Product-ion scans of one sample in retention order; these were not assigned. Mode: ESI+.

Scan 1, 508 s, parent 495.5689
85.0995 : 103
87.0421 : 132
98.9911 : 172
116.9664 : 88
165.0789 : 152
228.2058 : 108
270.2761 : 103
284.8136 : 127
307.1061 : 113
321.2322 : 108
399.2644 : 108
400.1919 : 132
421.1755 : 98
433.0973 : 132
436.3610 : 132
437.1997 : 93
438.1354 : 147
453.1852 : 113
470.7511 : 181
477.2594 : 127
493.2012 : 132
495.5720 : 1000

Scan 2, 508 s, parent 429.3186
95.0869 : 32
109.1000 : 38
127.1141 : 49
133.0849 : 35
137.9765 : 34
165.0952 : 52
183.1798 : 53
186.0844 : 62
188.0274 : 39
347.3136 : 39
371.2108 : 38
383.3306 : 34
385.3333 : 29
386.9774 : 34
392.9455 : 41
393.3500 : 38
393.7916 : 36
400.9693 : 28
421.2163 : 27
427.2588 : 43
427.3056 : 231
429.3202 : 1000

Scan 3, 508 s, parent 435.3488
85.1032 : 85
98.9847 : 1000
109.1025 : 45
207.0528 : 40
213.0066 : 105
250.8683 : 45

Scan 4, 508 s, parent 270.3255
85.0960 : 591
139.0551 : 546
149.0075 : 568
149.9118 : 500
151.1454 : 613
176.0434 : 1000
194.9170 : 591
222.9143 : 659
224.1046 : 386
239.0513 : 772
245.9486 : 818

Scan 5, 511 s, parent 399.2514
98.9882 : 222
101.0956 : 122
124.9999 : 93
145.1247 : 80
172.2044 : 80
185.1358 : 119
185.9118 : 93
199.0714 : 1000
243.0836 : 58
288.9861 : 80
297.2988 : 132
299.1635 : 817
311.2998 : 90
320.9312 : 68
333.8633 : 93
343.1482 : 74
355.2278 : 71
361.2996 : 100
372.9131 : 96
382.3268 : 119
397.2537 : 64
397.3306 : 71

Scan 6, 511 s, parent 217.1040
135.1183 : 95
135.9273 : 59
139.0156 : 50
172.1120 : 72
174.9010 : 64
217.1061 : 1000

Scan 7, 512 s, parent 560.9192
77.0618 : 191
86.0616 : 153
117.0910 : 282
146.1057 : 220
175.1300 : 923
203.1823 : 158
205.1974 : 158
217.1058 : 163
233.1713 : 507
235.1821 : 177
387.2052 : 153
395.1880 : 158
443.3876 : 230
515.3212 : 153
550.8633 : 158
557.3751 : 306
557.4465 : 392
558.3986 : 234
558.4411 : 1000
559.1276 : 211
559.3776 : 823
559.4139 : 904

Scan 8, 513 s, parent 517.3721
85.1056 : 59
145.0764 : 81
175.1319 : 50
187.1008 : 61
211.1509 : 40
233.1736 : 54
284.8153 : 54
291.2022 : 40
311.2954 : 68
320.8813 : 43
377.7635 : 52
392.9970 : 52
418.7717 : 56
436.3828 : 58
447.8195 : 40
475.7112 : 101
513.4147 : 41
514.4182 : 183
515.3134 : 139
515.3547 : 584
515.4053 : 347
517.3726 : 1000

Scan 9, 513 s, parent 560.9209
86.0588 : 289
93.0741 : 92
101.0021 : 97
115.1093 : 183
117.0910 : 489
146.0731 : 114
161.1383 : 108
173.1529 : 186
174.1572 : 97
190.8997 : 247
230.1411 : 97
233.1744 : 92
310.3098 : 100
321.2706 : 94
473.7806 : 131
515.3201 : 103
557.4391 : 244
558.4274 : 125
558.6835 : 100
559.1373 : 119
559.3348 : 144
559.3889 : 1000

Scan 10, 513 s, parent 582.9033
87.0423 : 74
95.0860 : 66
97.0979 : 72
127.0171 : 66
133.0884 : 138
169.2026 : 66
177.0950 : 68
185.1172 : 70
195.1363 : 70
214.1571 : 182
228.0902 : 72
233.1792 : 72
239.0455 : 68
297.2227 : 72
318.9348 : 72
347.9589 : 68
373.9682 : 74
479.0614 : 70
558.0245 : 162
579.8945 : 74
580.4290 : 177
582.9041 : 1000

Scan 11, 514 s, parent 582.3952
81.0347 : 217
89.0604 : 433
113.1286 : 287
115.0763 : 210
172.1391 : 322
175.1349 : 385
177.1165 : 238
181.9460 : 266
201.1694 : 266
227.1345 : 231
227.1980 : 210
241.9332 : 252
247.0329 : 245
287.9427 : 294
311.2960 : 231
353.1896 : 224
448.2713 : 224
454.4819 : 252
521.1261 : 217
558.0200 : 1000
579.3688 : 280
579.4282 : 231

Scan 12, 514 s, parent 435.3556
97.1038 : 71
98.9840 : 1000
116.9950 : 69
140.0696 : 69
151.8794 : 67
159.1387 : 46
179.0040 : 48
184.9896 : 52
194.9950 : 76
197.0112 : 120
221.0550 : 128
221.2458 : 53
267.1696 : 103
294.9663 : 48
301.2515 : 53
305.1972 : 53
321.1471 : 48
353.2153 : 55
375.2525 : 59
387.1780 : 73
433.1933 : 53
433.2955 : 246

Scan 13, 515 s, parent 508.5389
75.0462 : 41
101.0580 : 35
146.1124 : 46
233.1698 : 46
236.0873 : 44
247.9929 : 35
256.2605 : 112
257.2490 : 37
277.1241 : 62
282.2815 : 51
284.2931 : 37
285.2990 : 37
316.2878 : 41
349.2644 : 37
449.3377 : 34
471.3649 : 44
481.8011 : 51
487.2666 : 47
493.4114 : 41
506.3174 : 44
506.5637 : 47
508.5450 : 1000

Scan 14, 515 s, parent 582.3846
85.1020 : 273
122.0595 : 282
123.1196 : 316
133.0855 : 393
161.1404 : 256
171.1350 : 368
173.1482 : 316
177.1108 : 453
178.9156 : 282
200.1290 : 368
215.1482 : 256
228.1548 : 308
243.1805 : 316
249.1748 : 316
253.0684 : 291
312.2607 : 256
329.7164 : 308
486.5446 : 419
542.3432 : 316
558.0173 : 1000
579.3783 : 385
580.3870 : 453

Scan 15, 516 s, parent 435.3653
98.9840 : 1000
115.0232 : 71
116.9949 : 67
133.1019 : 49
179.0007 : 51
180.0020 : 68
196.9889 : 58
199.0103 : 54
221.1322 : 41
250.1905 : 52
267.0880 : 77
321.1463 : 64
419.2819 : 51
421.8957 : 60
433.2921 : 132

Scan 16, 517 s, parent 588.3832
166.1306 : 88
176.1342 : 82
178.0977 : 88
227.1990 : 242
228.2077 : 85
232.1454 : 88
234.1743 : 88
244.9200 : 80
265.1508 : 82
269.9341 : 144
301.2063 : 101
309.2217 : 80
367.2539 : 160
403.2453 : 112
481.2785 : 96
558.0082 : 210
563.4986 : 93
585.0626 : 90
585.3760 : 96
586.0505 : 495
586.4515 : 93
588.3830 : 1000

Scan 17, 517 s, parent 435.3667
98.9628 : 59
98.9843 : 1000
116.9955 : 175
132.0691 : 77
141.1675 : 46
178.9975 : 97
182.9963 : 41
198.9932 : 44
200.9992 : 44
213.0074 : 58
214.2463 : 53
215.9799 : 71
230.0018 : 41
267.1680 : 188
293.2501 : 59
321.1400 : 56
322.1494 : 44
355.3330 : 43
433.2986 : 185
435.3628 : 54

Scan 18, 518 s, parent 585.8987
89.0615 : 305
183.1698 : 476
186.1002 : 371
213.1038 : 286
227.2028 : 1000
228.2026 : 305
231.9352 : 333
243.9406 : 276
301.6986 : 505
304.7285 : 352
310.9380 : 381
332.2721 : 324
455.1765 : 457
475.9821 : 295
499.7701 : 457
558.0027 : 600
570.4116 : 343
582.3691 : 371
582.4035 : 476
582.8628 : 448
582.8936 : 305
583.4893 : 324

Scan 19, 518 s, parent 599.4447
87.0430 : 126
97.0610 : 46
115.1114 : 50
117.0900 : 88
131.0331 : 50
168.1045 : 54
175.1379 : 50
177.1077 : 57
196.9706 : 70
208.1158 : 56
227.2015 : 129
232.1113 : 64
247.1459 : 65
255.2343 : 53
270.1763 : 53
289.1230 : 53
315.2725 : 56
399.2358 : 72
458.0910 : 65
596.3735 : 89
597.4391 : 69
599.4503 : 1000

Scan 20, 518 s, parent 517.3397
101.0946 : 131
117.0872 : 151
149.0424 : 106
157.0944 : 131
163.1116 : 233
180.8680 : 98
219.1740 : 94
221.8551 : 98
259.2474 : 110
284.2653 : 98
317.2446 : 102
399.1482 : 122
436.2910 : 114
483.4771 : 147
491.3118 : 102
500.2044 : 118
505.1975 : 139
514.4199 : 98
515.2665 : 372
515.3428 : 1000
515.3935 : 980
515.6604 : 212

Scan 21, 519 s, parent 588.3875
87.0453 : 117
115.1146 : 119
162.9048 : 71
175.1294 : 143
208.9629 : 69
227.2022 : 383
267.9665 : 67
268.9489 : 69
277.1695 : 87
291.2255 : 93
310.3114 : 91
320.3013 : 69
348.2517 : 104
500.6589 : 82
545.2431 : 80
557.6487 : 69
558.0102 : 195
585.5045 : 84
586.0506 : 400
586.3749 : 74
586.5362 : 74
588.3816 : 1000

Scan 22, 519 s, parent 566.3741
87.0434 : 96
103.0727 : 73
131.0297 : 87
216.0350 : 110
223.1269 : 99
227.2017 : 320
233.0816 : 93
260.8513 : 87
266.9279 : 81
282.2771 : 195
283.2775 : 96
284.2880 : 76
287.1598 : 81
310.3166 : 314
341.1172 : 76
375.2138 : 73
389.2521 : 119
456.3371 : 84
526.9917 : 102
563.3726 : 224
564.3891 : 166
566.3759 : 1000

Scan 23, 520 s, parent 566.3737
81.0685 : 61
85.1057 : 53
117.0931 : 120
175.1337 : 62
185.1291 : 74
193.1148 : 71
199.1646 : 92
202.1037 : 50
227.1998 : 206
281.2990 : 76
282.2790 : 197
299.3030 : 65
306.0278 : 50
310.3061 : 192
311.3011 : 89
313.2331 : 48
354.9201 : 50
361.1963 : 48
367.2759 : 52
563.3700 : 214
564.3707 : 58
566.3735 : 1000

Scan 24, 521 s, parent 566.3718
89.0626 : 67
117.0956 : 46
123.0789 : 34
133.0871 : 36
155.1024 : 43
157.1292 : 36
227.2018 : 161
233.1691 : 50
260.0169 : 44
282.2819 : 82
283.2816 : 42
283.7411 : 48
310.3138 : 312
312.3052 : 44
327.3268 : 45
541.2755 : 38
563.3543 : 73
563.8642 : 89
564.3331 : 65
564.3749 : 81
564.5582 : 77
566.3709 : 1000

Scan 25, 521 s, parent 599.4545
81.0304 : 95
82.0338 : 55
87.0422 : 168
115.1099 : 80
140.9558 : 51
146.1125 : 58
173.1512 : 115
185.1427 : 86
214.1563 : 108
215.1430 : 53
231.1909 : 158
243.1733 : 53
306.2806 : 58
331.2490 : 61
332.2015 : 59
371.2303 : 53
388.7879 : 55
455.3372 : 59
535.6908 : 51
558.0109 : 72
597.4305 : 89
599.4536 : 1000

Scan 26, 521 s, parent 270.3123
79.0559 : 43
85.1001 : 76
158.1876 : 56
158.9650 : 48
227.9462 : 48
235.1690 : 48
245.9610 : 41
246.9507 : 37
263.9726 : 43
264.9206 : 56
270.3143 : 1000

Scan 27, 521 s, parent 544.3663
98.1021 : 623
108.0824 : 849
117.0918 : 528
152.0592 : 717
161.0560 : 566
171.0286 : 661
186.1215 : 679
191.0863 : 623
204.1887 : 547
205.1878 : 491
227.2025 : 604
228.2052 : 698
229.1426 : 585
245.1358 : 528
309.8058 : 510
376.9102 : 566
394.8017 : 604
541.3568 : 1000
541.5516 : 661
541.8279 : 1000
542.2744 : 642
542.4318 : 528

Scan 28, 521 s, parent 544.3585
80.9516 : 69
81.0319 : 95
117.0894 : 83
125.0538 : 56
133.0856 : 58
145.0799 : 53
175.1322 : 63
188.1059 : 56
206.8766 : 79
228.1993 : 130
233.0745 : 65
234.1720 : 58
243.1027 : 63
309.1836 : 55
438.2993 : 88
494.0079 : 79
519.1022 : 65
541.3543 : 176
541.5415 : 99
542.3793 : 71
542.4456 : 60
544.3600 : 1000

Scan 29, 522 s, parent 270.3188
107.0363 : 46
126.0910 : 40
151.1448 : 33
155.0872 : 53
169.1239 : 46
169.2098 : 59
186.9285 : 41
187.8874 : 41
189.1122 : 36
199.9119 : 30
227.9011 : 35
227.9368 : 38
245.9175 : 30
270.3164 : 1000

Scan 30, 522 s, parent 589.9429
115.1096 : 327
117.0906 : 262
145.1239 : 208
173.1462 : 286
174.1447 : 208
175.1309 : 286
222.1357 : 250
231.1618 : 220
281.1512 : 226
309.3334 : 274
310.3114 : 315
311.2196 : 274
421.2209 : 238
421.4213 : 220
546.1555 : 250
559.0263 : 238
565.8439 : 298
581.3870 : 202
587.0309 : 214
587.4014 : 482
587.5464 : 202
588.3867 : 1000

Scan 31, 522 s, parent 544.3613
186.1235 : 87
207.0549 : 79
224.1504 : 84
225.1032 : 84
227.2005 : 248
229.1412 : 74
256.2562 : 79
284.8734 : 84
372.3918 : 87
410.3569 : 97
427.9650 : 77
481.4514 : 102
523.2740 : 87
523.5820 : 90
524.4220 : 120
526.3159 : 97
541.3541 : 182
541.4025 : 77
541.4420 : 87
541.8660 : 107
542.3563 : 212
544.3604 : 1000

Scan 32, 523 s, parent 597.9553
81.0323 : 325
87.0456 : 1000
97.1073 : 283
115.1084 : 908
116.0712 : 258
116.1130 : 292
117.0881 : 292
158.1297 : 258
173.1512 : 575
185.1359 : 808
214.1546 : 508
243.2122 : 283
261.1112 : 267
291.1486 : 283
327.3369 : 325
433.3035 : 375
453.3708 : 283
504.3543 : 283
525.3018 : 267
543.4095 : 292
594.6074 : 317
595.4495 : 267

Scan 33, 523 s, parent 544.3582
87.0471 : 62
111.1127 : 67
117.0902 : 220
153.0669 : 79
185.0870 : 62
186.1262 : 157
215.1465 : 76
220.9113 : 76
227.2077 : 146
240.8883 : 81
277.1019 : 72
287.1664 : 67
291.2164 : 67
438.7829 : 86
501.6569 : 67
540.3696 : 88
541.1810 : 69
541.3453 : 136
541.8413 : 126
542.3369 : 126
542.4629 : 93
544.3595 : 1000

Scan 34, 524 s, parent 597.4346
81.0306 : 94
89.0595 : 151
115.0578 : 82
115.1102 : 127
173.1577 : 318
185.1331 : 174
203.1286 : 104
225.0983 : 122
233.1799 : 151
242.2978 : 124
272.0352 : 94
278.8753 : 109
281.0575 : 89
310.3122 : 191
311.2328 : 89
311.3043 : 89
594.6140 : 151
594.9435 : 114
595.2793 : 92
595.3935 : 99
595.4426 : 102
597.4407 : 1000

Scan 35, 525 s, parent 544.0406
81.0298 : 917
87.0435 : 817
116.0764 : 717
133.0828 : 517
167.9500 : 700
177.1113 : 800
234.1845 : 650
255.1537 : 533
258.1664 : 617
273.6960 : 734
283.2619 : 550
429.7740 : 567
451.2655 : 567
503.3297 : 633
518.8151 : 767
523.8698 : 717
525.4255 : 584
540.5385 : 533
541.3481 : 1000
541.5379 : 517
541.8640 : 550
542.0377 : 550

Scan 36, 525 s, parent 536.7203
85.1024 : 101
117.0943 : 158
150.0080 : 104
156.1096 : 98
166.1282 : 158
175.1367 : 225
177.1131 : 98
186.1199 : 209
205.1119 : 142
245.1620 : 120
255.0296 : 130
256.2699 : 98
281.2934 : 342
282.2765 : 1000
283.2721 : 101
284.3278 : 108
299.3039 : 247
435.1468 : 111
471.0901 : 104
533.3384 : 136
533.3859 : 114
534.3795 : 155

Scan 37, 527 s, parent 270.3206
85.1027 : 532
121.0996 : 638
158.8909 : 553
165.0932 : 745
183.1053 : 447
184.8908 : 490
220.9614 : 532
227.2578 : 468
229.0927 : 617
245.9566 : 1000
248.9466 : 426
249.0360 : 638

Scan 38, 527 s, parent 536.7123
87.0454 : 88
89.0575 : 84
117.0893 : 266
157.1087 : 91
204.1555 : 103
215.1441 : 97
230.9891 : 91
253.8465 : 122
268.9731 : 88
273.1603 : 78
282.2780 : 1000
283.2823 : 406
284.8288 : 94
291.2220 : 109
299.2994 : 331
343.7866 : 94
355.0559 : 141
365.2107 : 112
371.0669 : 72
530.8528 : 84
533.3151 : 169
534.2584 : 88

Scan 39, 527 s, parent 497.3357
87.0434 : 43
161.0647 : 45
227.1962 : 83
300.1436 : 43
466.7143 : 41
472.4781 : 42
494.4297 : 52
494.4771 : 48
494.5671 : 1000
495.2979 : 132
495.3436 : 41
495.5703 : 718
495.8286 : 43
497.3301 : 218

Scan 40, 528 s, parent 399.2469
83.0853 : 46
98.9860 : 79
101.0953 : 469
143.0103 : 89
147.0796 : 45
155.0836 : 43
199.0748 : 698
239.9582 : 48
296.2987 : 193
299.1627 : 1000
300.1643 : 98
306.0634 : 53
313.2013 : 46
353.2367 : 51
355.8040 : 45
357.1540 : 48
365.3066 : 46
378.2904 : 51
389.2804 : 51
397.4681 : 48
399.2498 : 868

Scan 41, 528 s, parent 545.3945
87.0439 : 139
101.0847 : 74
113.1332 : 82
117.0909 : 99
136.0629 : 85
147.0665 : 105
181.1219 : 71
183.1773 : 82
186.1253 : 142
210.9204 : 71
264.1810 : 80
282.7082 : 111
288.0067 : 62
290.1455 : 77
331.2032 : 71
416.7148 : 65
522.8306 : 99
541.4142 : 99
542.5424 : 102
543.2072 : 125
543.3843 : 136
545.3964 : 1000

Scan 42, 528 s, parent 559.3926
87.0460 : 164
115.0803 : 108
117.0900 : 81
133.0929 : 66
135.0813 : 83
166.1565 : 100
190.9038 : 166
197.0423 : 76
350.9950 : 78
361.3132 : 98
385.3037 : 83
415.2401 : 90
443.3069 : 76
458.2841 : 78
510.6683 : 66
515.3219 : 181
516.3146 : 110
540.4248 : 78
552.6183 : 76
556.4451 : 171
557.2311 : 68
559.3875 : 1000

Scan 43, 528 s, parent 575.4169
101.0602 : 104
123.0818 : 111
130.0838 : 104
161.1302 : 111
165.1665 : 118
199.1244 : 160
260.1003 : 139
279.2301 : 125
279.2822 : 108
299.2812 : 128
300.2074 : 115
302.2481 : 122
334.6594 : 125
344.2439 : 118
409.3466 : 118
419.3231 : 118
427.2644 : 111
454.8081 : 122
515.6174 : 163
557.4563 : 111
573.3610 : 205
575.4131 : 1000

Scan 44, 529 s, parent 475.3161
89.0590 : 75
98.9835 : 63
374.7261 : 44
375.3631 : 44
409.2563 : 50
468.7251 : 43
472.3320 : 93
472.3719 : 121
473.2784 : 104
473.3414 : 1000
475.3129 : 333

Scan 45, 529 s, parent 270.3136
85.1002 : 36
99.0808 : 33
151.1243 : 59
176.8958 : 55
179.1080 : 31
187.2344 : 38
243.9077 : 45
254.2274 : 43
263.1592 : 48
270.3176 : 1000

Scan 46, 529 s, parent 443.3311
116.0701 : 71
138.1371 : 57
178.0861 : 64
199.0714 : 79
267.2793 : 94
271.1126 : 69
275.1371 : 62
311.2864 : 54
334.9078 : 74
365.1245 : 52
371.2439 : 74
377.2081 : 62
379.2167 : 54
381.1875 : 59
399.2423 : 64
399.9334 : 69
440.4986 : 150
441.2050 : 62
441.2982 : 99
441.3223 : 108
441.5060 : 67
443.3351 : 1000

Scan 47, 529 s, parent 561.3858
81.0673 : 71
124.0895 : 53
125.9512 : 41
140.0641 : 41
174.1305 : 52
226.9348 : 41
273.0450 : 43
278.2457 : 60
281.2440 : 68
282.2827 : 209
310.3077 : 106
311.2992 : 44
327.2978 : 74
340.8325 : 46
419.0034 : 38
425.7869 : 49
486.3276 : 38
521.2640 : 49
559.4033 : 419
559.4709 : 80
559.5081 : 44
561.3940 : 1000

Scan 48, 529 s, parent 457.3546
80.9475 : 364
83.0873 : 864
109.1044 : 727
135.1082 : 614
145.0056 : 500
147.1181 : 841
172.1171 : 637
186.9216 : 614
218.0132 : 364
289.1598 : 1000
315.1807 : 500
341.2929 : 523
372.7337 : 727
396.2040 : 841
398.2524 : 637
416.7852 : 455
431.8835 : 955
445.3447 : 500
455.2583 : 659
455.2975 : 841
455.3406 : 796
455.4718 : 500

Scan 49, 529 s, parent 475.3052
138.9096 : 41
331.1937 : 65
431.2944 : 41
472.3701 : 83
473.2758 : 117
473.3442 : 1000

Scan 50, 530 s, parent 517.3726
120.0847 : 63
151.9753 : 62
167.0564 : 53
209.1355 : 42
222.1569 : 35
254.9184 : 50
259.1041 : 45
323.2471 : 38
329.8249 : 35
351.1649 : 38
355.3509 : 72
381.8021 : 45
384.9766 : 38
435.3787 : 35
475.6611 : 57
492.1424 : 40
501.4236 : 40
514.2552 : 57
515.2113 : 55
515.3466 : 550
515.3900 : 407
517.3718 : 1000

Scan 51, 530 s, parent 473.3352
89.0580 : 107
98.9852 : 89
175.1497 : 100
192.0799 : 167
214.9873 : 96
218.8802 : 89
225.0750 : 85
233.1823 : 117
243.0532 : 107
246.9988 : 107
277.1160 : 82
284.8260 : 117
286.8326 : 135
303.7855 : 85
394.6994 : 114
409.7777 : 100
419.2302 : 82
425.2937 : 93
427.2816 : 93
457.3182 : 96
471.3294 : 1000
471.3679 : 491

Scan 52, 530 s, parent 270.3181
82.0645 : 862
85.1001 : 896
154.1566 : 1000
174.9816 : 827
233.0770 : 965

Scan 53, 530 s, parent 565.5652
133.0831 : 72
139.1120 : 64
146.1121 : 66
154.9672 : 66
216.0234 : 70
227.2006 : 101
236.0072 : 91
247.8274 : 81
262.1436 : 68
282.2853 : 366
309.3347 : 70
310.3108 : 694
311.3152 : 163
327.3359 : 153
330.7311 : 83
475.1493 : 85
524.9423 : 85
545.4829 : 70
562.3295 : 246
562.3942 : 271
563.3773 : 298
565.5698 : 1000

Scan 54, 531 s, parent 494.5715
98.9707 : 23
98.9855 : 55
115.9646 : 37
147.0789 : 37
177.1102 : 28
180.9229 : 23
221.1399 : 32
267.2630 : 25
283.1819 : 23
301.2027 : 23
302.9174 : 31
308.8113 : 29
389.7939 : 31
411.2429 : 35
430.7207 : 38
436.3564 : 29
447.2692 : 29
448.3834 : 29
457.3297 : 25
470.0151 : 38
472.0561 : 35
494.5653 : 1000

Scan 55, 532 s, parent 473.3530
86.0578 : 75
89.0555 : 116
98.9854 : 235
115.0696 : 85
133.0858 : 100
155.1125 : 72
164.9192 : 94
171.1397 : 75
178.0953 : 144
193.1569 : 97
207.0495 : 66
255.1533 : 75
304.1100 : 94
329.0896 : 66
332.9937 : 81
340.8224 : 100
354.2765 : 72
370.9030 : 81
457.2433 : 69
471.1291 : 72
471.3324 : 1000
471.3673 : 843

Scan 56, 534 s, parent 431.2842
89.0578 : 93
98.9856 : 602
116.9908 : 80
119.0799 : 80
163.0286 : 180
191.0766 : 114
213.0672 : 74
226.0892 : 96
234.0215 : 85
265.1627 : 72
267.0988 : 88
283.2657 : 69
286.8667 : 74
297.2074 : 103
311.2911 : 135
313.0914 : 85
331.2058 : 98
354.3566 : 93
387.2661 : 77
428.3321 : 72
429.2815 : 472
429.3185 : 1000

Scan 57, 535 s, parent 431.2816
98.9845 : 237
123.1174 : 46
189.0402 : 74
216.0297 : 41
222.9784 : 44
227.1998 : 43
229.0025 : 64
252.1438 : 74
254.8985 : 47
262.8310 : 54
385.1784 : 54
392.9905 : 56
429.3148 : 1000

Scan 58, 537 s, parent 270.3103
85.1036 : 79
123.0827 : 42
123.1118 : 36
125.0993 : 65
144.1414 : 32
149.9590 : 32
259.1804 : 56
259.9123 : 39
270.3141 : 1000

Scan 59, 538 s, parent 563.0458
281.2939 : 93
282.2786 : 985
283.2846 : 146
299.3051 : 174
309.3284 : 90
310.3102 : 1000
311.3127 : 205
327.3369 : 200
560.3810 : 59
560.4224 : 44
561.3239 : 125
561.3967 : 204

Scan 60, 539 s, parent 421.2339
124.1222 : 35
149.1325 : 48
191.1727 : 52
208.9562 : 52
257.0688 : 40
267.1583 : 52
271.2396 : 46
288.1481 : 37
318.0976 : 48
321.1443 : 165
335.8250 : 50
341.2725 : 48
345.0711 : 48
378.2115 : 44
397.3969 : 48
403.2293 : 38
408.1527 : 35
421.2359 : 1000

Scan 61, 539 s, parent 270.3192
99.1114 : 54
109.0997 : 35
117.0596 : 35
125.0605 : 54
148.0379 : 45
161.8829 : 24
204.9311 : 34
211.2081 : 31
245.9007 : 37
246.9600 : 38
254.2425 : 24
270.3164 : 1000

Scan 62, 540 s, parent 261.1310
134.0660 : 41
161.1297 : 42
190.9473 : 42
201.0839 : 55
207.0531 : 41
218.0446 : 47
232.0335 : 42
244.0066 : 37
261.1286 : 1000

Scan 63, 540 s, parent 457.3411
85.1003 : 64
140.9533 : 49
156.0623 : 49
177.1727 : 82
195.9854 : 64
213.1661 : 45
244.9691 : 39
282.2849 : 54
284.8210 : 35
298.8053 : 45
299.9804 : 37
309.2154 : 49
318.1795 : 56
324.8205 : 58
330.2697 : 33
430.2160 : 43
455.3353 : 101
455.3947 : 43
457.3475 : 1000

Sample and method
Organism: Homo sapiens
Acquired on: maXis impact HD
Extract: 90% ethanol-water
Method: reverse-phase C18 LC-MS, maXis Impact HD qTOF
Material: stool (fecal swab)
Title: American Gut Phase 1 - Metabolomics
